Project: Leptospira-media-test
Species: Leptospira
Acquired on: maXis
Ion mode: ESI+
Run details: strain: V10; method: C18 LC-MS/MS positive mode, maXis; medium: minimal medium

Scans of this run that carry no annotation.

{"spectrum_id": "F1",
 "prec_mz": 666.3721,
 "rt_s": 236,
 "data": [[89.0567, 36], [131.0703, 7], [133.0842, 42], [155.0714, 6], [177.1132, 22], [199.0952, 5], [239.1565, 6], [243.1250, 12], [261.1336, 10], [305.1582, 7], [349.1855, 12], [393.2149, 14], [437.2318, 10], [459.2637, 7], [481.2630, 27], [525.2923, 17], [569.3225, 5], [622.0286, 100], [623.0308, 11], [662.8416, 5], [663.3435, 5]]}

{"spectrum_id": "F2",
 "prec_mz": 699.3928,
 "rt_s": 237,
 "data": [[89.0555, 15], [95.0455, 3], [133.0839, 45], [137.0563, 5], [155.0697, 6], [177.1104, 14], [217.1071, 9], [221.1369, 6], [239.1494, 4], [243.1263, 4], [261.1272, 9], [287.1463, 4], [305.1576, 8], [331.1812, 6], [349.1832, 13], [350.1895, 4], [393.2127, 16], [394.2143, 3], [419.2297, 4], [437.2372, 23], [438.2392, 7], [463.2500, 4], [481.2571, 16], [482.2689, 6], [525.2922, 14], [526.2924, 5], [527.3008, 3], [547.2794, 3], [569.3180, 4], [570.3158, 4], [644.0096, 7], [674.3481, 5], [696.3660, 100], [696.8667, 63], [697.3709, 38], [697.8691, 14]]}

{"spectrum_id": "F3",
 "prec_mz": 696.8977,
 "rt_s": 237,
 "data": [[87.0400, 8], [89.0568, 58], [111.0390, 11], [113.0586, 8], [131.0688, 9], [133.0845, 100], [137.0578, 8], [155.0711, 14], [175.0962, 10], [177.1121, 55], [199.0959, 10], [217.1040, 8], [221.1415, 7], [239.1476, 8], [243.1211, 14], [261.1331, 18], [283.1776, 8], [287.1476, 12], [305.1591, 28], [327.2047, 6], [331.1708, 8], [349.1868, 25], [350.1871, 7], [375.2025, 12], [393.2126, 37], [437.2385, 37], [463.2535, 7], [477.2264, 8], [481.2620, 42], [482.2638, 11], [521.2619, 7], [525.2906, 32], [569.3087, 11], [613.3522, 6], [674.3618, 7]]}

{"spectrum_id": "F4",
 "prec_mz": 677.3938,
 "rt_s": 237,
 "data": [[87.0411, 20], [89.0574, 73], [95.0463, 6], [99.0398, 6], [111.0435, 10], [131.0687, 9], [133.0849, 100], [134.0893, 7], [137.0583, 9], [144.0705, 6], [155.0716, 9], [157.0855, 6], [175.0968, 10], [177.1117, 37], [199.0977, 10], [217.1064, 7], [239.1537, 10], [243.1179, 6], [287.1447, 6], [288.1506, 5], [305.1633, 6], [331.1753, 12], [376.1998, 6], [393.2107, 7], [419.2324, 10], [437.2398, 12], [481.2609, 19], [525.2878, 8], [551.3217, 5], [569.3126, 6], [613.3408, 7], [623.6399, 6], [674.3555, 61], [674.8532, 27], [675.3597, 12], [675.8608, 8]]}

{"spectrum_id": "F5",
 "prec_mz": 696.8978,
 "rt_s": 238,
 "data": [[87.0390, 6], [89.0576, 47], [111.0416, 10], [113.0576, 7], [131.0705, 8], [133.0841, 100], [134.0926, 10], [137.0594, 8], [144.0748, 8], [155.0697, 9], [157.0874, 7], [175.0954, 11], [177.1108, 34], [188.1042, 6], [195.1236, 5], [199.0959, 7], [239.1509, 9], [243.1236, 9], [261.1316, 11], [283.1747, 9], [287.1482, 17], [305.1581, 27], [327.1991, 8], [331.1784, 8], [349.1837, 28], [393.2085, 16], [415.2552, 6], [419.2271, 6], [437.2326, 23], [438.2352, 6], [481.2659, 32], [482.2628, 9], [525.2919, 24], [526.2917, 7], [569.3118, 16], [613.3285, 8]]}

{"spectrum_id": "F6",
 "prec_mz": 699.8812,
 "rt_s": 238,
 "data": [[87.0412, 3], [89.0568, 16], [111.0446, 2], [113.0590, 3], [131.0676, 3], [133.0841, 36], [134.0898, 3], [137.0575, 4], [144.0771, 2], [155.0686, 4], [177.1113, 13], [199.0972, 3], [217.1022, 2], [239.1507, 5], [243.1275, 4], [261.1346, 6], [287.1498, 3], [305.1601, 6], [331.1776, 6], [349.1875, 5], [375.2003, 3], [393.2108, 7], [415.2578, 2], [437.2360, 10], [463.2567, 3], [481.2625, 8], [482.2603, 3], [525.2908, 5], [526.2912, 2], [569.3177, 7], [613.3354, 3], [696.3680, 34], [696.8713, 32], [697.3665, 16], [697.8701, 5], [699.8770, 100]]}

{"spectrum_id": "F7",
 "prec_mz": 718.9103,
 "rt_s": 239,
 "data": [[87.0406, 14], [89.0576, 61], [111.0427, 6], [113.0576, 10], [117.0882, 5], [131.0716, 13], [133.0850, 100], [137.0584, 7], [144.0742, 7], [175.0959, 11], [177.1095, 25], [199.0983, 7], [217.1058, 7], [221.1404, 8], [239.1494, 12], [243.1292, 9], [261.1319, 18], [283.1801, 12], [287.1462, 10], [305.1638, 15], [331.1743, 7], [349.1851, 25], [350.2039, 5], [375.1996, 12], [393.2135, 23], [394.2123, 8], [419.2317, 12], [437.2371, 36], [463.2527, 6], [481.2615, 19], [482.2696, 11], [503.3140, 5], [525.2902, 19], [526.2929, 9], [569.3153, 16], [613.3342, 9]]}

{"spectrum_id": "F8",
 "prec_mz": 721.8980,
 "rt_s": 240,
 "data": [[87.0397, 3], [89.0567, 11], [111.0449, 3], [131.0662, 4], [133.0844, 32], [144.0795, 2], [155.0689, 3], [177.1101, 12], [195.1252, 2], [217.1103, 4], [239.1441, 2], [239.1711, 2], [261.1263, 5], [283.1761, 3], [287.1519, 3], [305.1585, 8], [349.1836, 6], [375.2039, 2], [393.2082, 8], [394.2116, 3], [419.2378, 2], [437.2401, 12], [481.2626, 12], [525.2955, 10], [526.2939, 2], [551.3171, 3], [569.3126, 4], [613.3475, 3], [718.3800, 16], [718.8831, 20], [719.3837, 10], [719.8771, 4], [720.3842, 2], [721.8906, 100]]}

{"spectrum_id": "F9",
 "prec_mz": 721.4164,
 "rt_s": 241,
 "data": [[89.0571, 54], [111.0419, 9], [113.0577, 12], [131.0691, 10], [133.0851, 100], [177.1118, 29], [199.0966, 8], [201.1167, 6], [221.1418, 7], [243.1243, 11], [269.1386, 6], [287.1485, 6], [305.1622, 10], [327.2046, 6], [331.1776, 7], [349.1880, 13], [375.2090, 8], [393.2074, 7], [394.2163, 6], [437.2347, 12], [481.2658, 8], [525.2892, 17], [569.3127, 6], [622.0231, 6], [718.3826, 57], [718.8871, 43], [719.3867, 18], [719.9130, 5]]}

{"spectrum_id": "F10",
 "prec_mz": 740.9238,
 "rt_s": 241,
 "data": [[87.0411, 10], [89.0569, 36], [131.0704, 10], [133.0840, 100], [134.0877, 9], [137.0598, 10], [144.0715, 7], [155.0685, 14], [173.0817, 7], [175.1006, 7], [177.1129, 42], [217.1073, 9], [221.1433, 10], [239.1534, 8], [243.1275, 10], [261.1303, 15], [283.1787, 7], [305.1584, 11], [327.1946, 7], [332.1838, 7], [349.1863, 20], [371.2271, 8], [375.1989, 9], [393.2123, 13], [419.2329, 6], [437.2413, 29], [438.2406, 8], [481.2653, 31], [482.2665, 10], [525.2860, 18], [526.3028, 7], [569.3164, 14], [697.3535, 7]]}

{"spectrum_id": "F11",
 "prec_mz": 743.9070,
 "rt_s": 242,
 "data": [[87.0418, 5], [89.0557, 13], [113.0564, 4], [133.0837, 31], [137.0541, 4], [155.0709, 3], [177.1126, 13], [243.1229, 4], [261.1308, 5], [287.1486, 6], [305.1542, 5], [349.1934, 5], [375.2068, 5], [393.2122, 4], [437.2320, 8], [481.2588, 9], [525.2872, 7], [569.3205, 6], [740.3972, 21], [740.8989, 20], [741.3915, 13], [741.9080, 5], [743.9038, 100]]}

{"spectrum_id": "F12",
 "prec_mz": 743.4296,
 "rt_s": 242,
 "data": [[87.0411, 15], [89.0564, 87], [111.0392, 15], [113.0590, 13], [131.0667, 19], [133.0845, 100], [134.0861, 16], [137.0589, 13], [177.1116, 77], [178.1139, 12], [199.0971, 17], [201.1071, 11], [221.1431, 13], [239.1513, 11], [283.1836, 17], [287.1495, 26], [305.1588, 22], [327.2034, 14], [393.2059, 19], [419.2268, 13], [437.2391, 18], [481.2711, 16], [525.2921, 18], [526.2896, 12], [740.3872, 70], [740.8909, 37], [741.3979, 37]]}

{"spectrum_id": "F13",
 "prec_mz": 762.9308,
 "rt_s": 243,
 "data": [[89.0556, 58], [113.0578, 13], [133.0854, 100], [137.0618, 18], [157.0913, 15], [175.0963, 15], [177.1135, 37], [178.1207, 12], [221.1369, 17], [261.1342, 17], [331.1809, 21], [349.1859, 12], [375.1978, 12], [393.2075, 16], [415.2649, 13], [419.2264, 11], [437.2363, 25], [481.2607, 25], [525.2850, 22], [569.3250, 14], [613.3421, 12], [740.3896, 11], [754.4291, 12]]}

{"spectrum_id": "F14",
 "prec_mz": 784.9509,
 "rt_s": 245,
 "data": [[89.0540, 26], [133.0832, 100], [134.0877, 20], [177.1119, 35], [349.1728, 14], [375.1977, 14], [393.2094, 21], [437.2408, 15], [481.2398, 15], [525.2960, 15], [569.3076, 29]]}

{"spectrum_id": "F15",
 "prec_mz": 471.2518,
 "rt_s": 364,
 "data": [[120.9640, 6], [154.9396, 4], [172.9524, 3], [176.9914, 5], [195.0050, 10], [210.9678, 4], [228.9791, 10], [246.9869, 3], [270.9315, 3], [308.9465, 7], [311.2599, 50], [312.2604, 8], [329.1980, 7], [351.2566, 5], [364.9709, 4], [391.1663, 5], [413.2082, 6], [429.1708, 10], [431.1105, 3], [431.2182, 100], [432.2196, 13], [447.1830, 73], [448.1867, 16], [449.1884, 5], [465.1951, 5]]}

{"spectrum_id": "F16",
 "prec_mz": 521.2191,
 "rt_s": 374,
 "data": [[154.9416, 6], [190.9664, 5], [210.9654, 7], [228.9765, 11], [246.9873, 7], [311.1945, 5], [329.0818, 6], [329.2010, 6], [429.1720, 11], [447.1814, 100], [448.1908, 18], [465.1956, 14], [519.3546, 5], [521.2173, 7]]}

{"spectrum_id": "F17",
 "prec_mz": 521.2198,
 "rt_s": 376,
 "data": [[136.9306, 12], [154.9395, 8], [210.9690, 14], [228.9810, 13], [246.9860, 9], [311.1858, 7], [329.0777, 6], [391.1591, 5], [429.1736, 13], [447.1824, 100], [448.1825, 29], [465.1942, 15], [466.1995, 5], [521.2128, 7]]}

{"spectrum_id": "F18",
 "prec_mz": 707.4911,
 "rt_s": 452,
 "data": [[291.2314, 4], [644.0065, 4], [707.4915, 100]]}

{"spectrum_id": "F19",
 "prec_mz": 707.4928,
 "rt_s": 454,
 "data": [[247.1981, 6], [707.4929, 100]]}

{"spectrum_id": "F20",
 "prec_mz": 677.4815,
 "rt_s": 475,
 "data": [[677.3915, 4], [677.4796, 100]]}

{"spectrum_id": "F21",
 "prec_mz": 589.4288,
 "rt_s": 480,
 "data": [[558.0215, 13], [589.4280, 100]]}

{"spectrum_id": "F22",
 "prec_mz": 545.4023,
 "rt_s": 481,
 "data": [[371.2209, 9], [545.4063, 100]]}

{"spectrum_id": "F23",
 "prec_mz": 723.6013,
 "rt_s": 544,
 "data": [[723.4753, 2], [723.5992, 100]]}

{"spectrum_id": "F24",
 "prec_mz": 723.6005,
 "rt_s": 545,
 "data": [[723.5999, 100]]}

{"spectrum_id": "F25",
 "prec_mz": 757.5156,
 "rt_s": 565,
 "data": [[157.1221, 6], [233.1763, 7], [389.2511, 9], [505.3257, 5], [755.4420, 9], [757.5168, 100]]}

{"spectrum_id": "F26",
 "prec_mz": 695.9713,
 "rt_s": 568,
 "data": [[87.0415, 92], [229.1423, 100], [475.2842, 93], [591.3716, 81], [675.4663, 72]]}

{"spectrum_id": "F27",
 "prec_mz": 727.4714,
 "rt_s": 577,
 "data": [[87.0420, 9], [417.2516, 6], [475.2905, 7], [591.3870, 5], [704.4716, 8], [704.9730, 6], [705.4705, 4], [727.4697, 100]]}

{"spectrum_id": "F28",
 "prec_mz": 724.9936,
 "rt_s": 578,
 "data": [[87.0428, 95], [157.1183, 97], [203.1257, 95], [229.1398, 97], [475.2875, 100], [704.4362, 79], [704.9716, 86]]}

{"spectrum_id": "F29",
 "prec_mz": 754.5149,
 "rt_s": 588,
 "data": [[87.0418, 100], [175.1336, 75], [200.1187, 89], [359.2037, 54], [417.2509, 99], [475.2832, 58], [533.3318, 61], [649.3954, 62], [649.4442, 52], [734.0010, 53]]}

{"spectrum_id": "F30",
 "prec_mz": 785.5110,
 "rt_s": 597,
 "data": [[87.0427, 13], [99.0853, 5], [200.1215, 11], [203.1269, 9], [341.1895, 7], [417.2485, 9], [475.2861, 7], [707.4360, 7], [763.0222, 6], [764.0216, 5], [785.5118, 100]]}

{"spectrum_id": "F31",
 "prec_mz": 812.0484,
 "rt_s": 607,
 "data": [[87.0403, 59], [115.0747, 45], [157.1200, 32], [175.1340, 32], [200.1189, 58], [203.1290, 32], [291.2154, 34], [417.2533, 39], [533.3301, 100], [591.3813, 30], [649.4141, 49]]}

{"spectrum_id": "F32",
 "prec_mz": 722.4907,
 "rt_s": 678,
 "data": [[439.2019, 13], [495.2656, 73], [496.2700, 23], [497.2824, 5], [551.2580, 3], [551.3280, 100], [552.3333, 37], [553.3542, 6], [607.3900, 100], [608.3943, 45], [609.4067, 7], [663.4532, 75], [664.4587, 29], [665.4623, 10], [685.3453, 5], [685.4350, 77], [686.4443, 21], [703.4482, 3]]}

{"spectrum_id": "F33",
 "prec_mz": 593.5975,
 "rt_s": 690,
 "data": [[282.2811, 5], [309.3288, 24], [310.3127, 100], [311.3162, 16], [312.3122, 4], [327.3380, 34], [328.3411, 7], [593.6019, 8]]}
